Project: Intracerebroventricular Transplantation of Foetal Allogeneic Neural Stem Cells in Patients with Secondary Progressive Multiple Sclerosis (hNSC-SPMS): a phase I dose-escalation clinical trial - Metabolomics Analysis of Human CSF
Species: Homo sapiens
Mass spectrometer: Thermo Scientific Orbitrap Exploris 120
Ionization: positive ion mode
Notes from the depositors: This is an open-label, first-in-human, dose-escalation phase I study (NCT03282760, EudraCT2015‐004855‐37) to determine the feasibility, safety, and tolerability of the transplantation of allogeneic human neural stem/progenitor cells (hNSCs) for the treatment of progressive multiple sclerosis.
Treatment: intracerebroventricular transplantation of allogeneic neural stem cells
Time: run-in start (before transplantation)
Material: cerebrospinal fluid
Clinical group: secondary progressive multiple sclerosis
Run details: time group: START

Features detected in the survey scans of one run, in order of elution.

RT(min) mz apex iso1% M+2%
1.42 373.105 4.0e4 - -
1.43 153.949 1.5e5 - -
1.43 113.528 8.5e4 - -
1.43 83.039 4.3e4 - -
1.43 257.248 5.7e4 - -
1.43 241.216 4.8e4 - -
1.43 313.237 4.1e4 - -
1.43 87.081 2.7e5 - -
1.43 73.065 4.2e4 - -
1.43 241.884 4.0e4 - -
1.44 159.965 9.1e4 - -
1.45 112.519 5.3e4 - -
1.45 167.090 3.0e5 - -
1.45 101.060 5.1e4 - -
1.46 131.974 4.3e5 - -
1.46 267.268 4.9e4 - -
1.46 142.959 4.4e4 - -
1.46 99.531 1.2e5 - -
1.47 120.081 3.6e5 - -
1.47 140.962 5.0e4 - -
1.47 390.111 4.6e4 - -
1.48 151.950 2.2e5 - -
1.49 287.889 6.2e4 - -
1.49 100.014 1.8e5 - -
1.49 159.962 6.6e4 - -
1.50 200.972 2.2e5 - -
1.50 284.266 6.2e4 - -
1.50 88.004 6.1e4 - -
1.50 148.019 5.5e4 - -
1.50 702.214 5.3e4 - -
1.50 295.227 5.2e4 - -
1.50 149.953 3.6e5 - -
1.51 101.012 7.3e4 - -
1.51 102.509 4.4e4 - -
1.52 183.988 9.3e4 - -
1.53 119.086 4.9e5 - -
1.53 112.967 4.8e4 - -
1.53 159.969 7.1e5 - -
1.54 86.006 5.4e4 - -
1.54 110.542 4.2e4 - -
1.55 156.966 1.5e5 - -
1.55 152.951 3.9e4 - -
1.55 125.071 4.9e4 - -
1.55 193.977 4.0e4 - -
1.56 331.916 4.6e4 - -
1.56 139.963 9.6e4 - -
1.56 304.892 5.4e4 - -
1.56 91.009 4.1e4 - -
1.57 131.904 6.1e4 - -
1.57 276.897 6.1e4 - -
1.59 101.010 5.0e4 - -
1.60 119.029 5.0e4 - -
1.62 173.081 6.1e4 - -
1.63 243.159 4.1e4 - -
1.63 167.963 1.4e5 - -
1.63 112.520 5.1e4 - -
1.64 169.960 8.8e4 - -
1.66 99.044 9.1e4 - -
1.67 117.530 4.3e4 - -
1.68 235.206 6.8e4 - -
1.69 128.071 1.4e5 - -
1.70 103.039 1.9e5 - -
1.70 272.230 9.5e4 - -
1.70 130.905 5.1e4 - -
1.70 126.055 1.1e5 - -
1.70 204.967 8.9e4 - -
1.70 87.092 8.6e4 - -
1.70 215.016 6.6e4 - -
1.70 102.092 4.3e4 - -
1.71 213.076 7.0e4 - -
1.72 194.118 1.2e5 - -
1.72 150.014 4.2e4 - -
1.72 236.939 4.1e4 - -
1.72 270.214 5.3e4 - -
1.73 195.123 6.3e5 10 4
1.73 240.181 2.0e5 - -
1.73 303.884 9.2e4 - -
1.73 101.012 5.4e4 - -
1.74 149.956 1.3e5 - -
1.74 247.167 1.2e5 - -
1.74 184.961 5.6e4 - -
1.74 252.073 1.5e5 - -
1.74 220.118 8.0e4 - -
1.74 173.081 7.1e4 - -
1.74 144.102 5.1e4 - -
1.75 253.216 1.6e5 - -
1.75 112.520 4.7e4 - -
1.75 227.983 4.7e4 - -
1.75 232.154 1.7e5 - -
1.75 441.189 7.5e4 - -
1.76 159.026 2.0e5 - -
1.76 156.042 7.8e4 - -
1.76 173.128 1.8e5 - -
1.76 166.086 8.4e4 - -
1.76 153.139 5.3e4 - -
1.76 189.980 5.2e4 - -
1.77 145.979 6.0e4 - -
1.77 174.113 5.4e4 - -
1.77 229.155 4.2e4 - -
1.77 165.983 4.0e4 - -
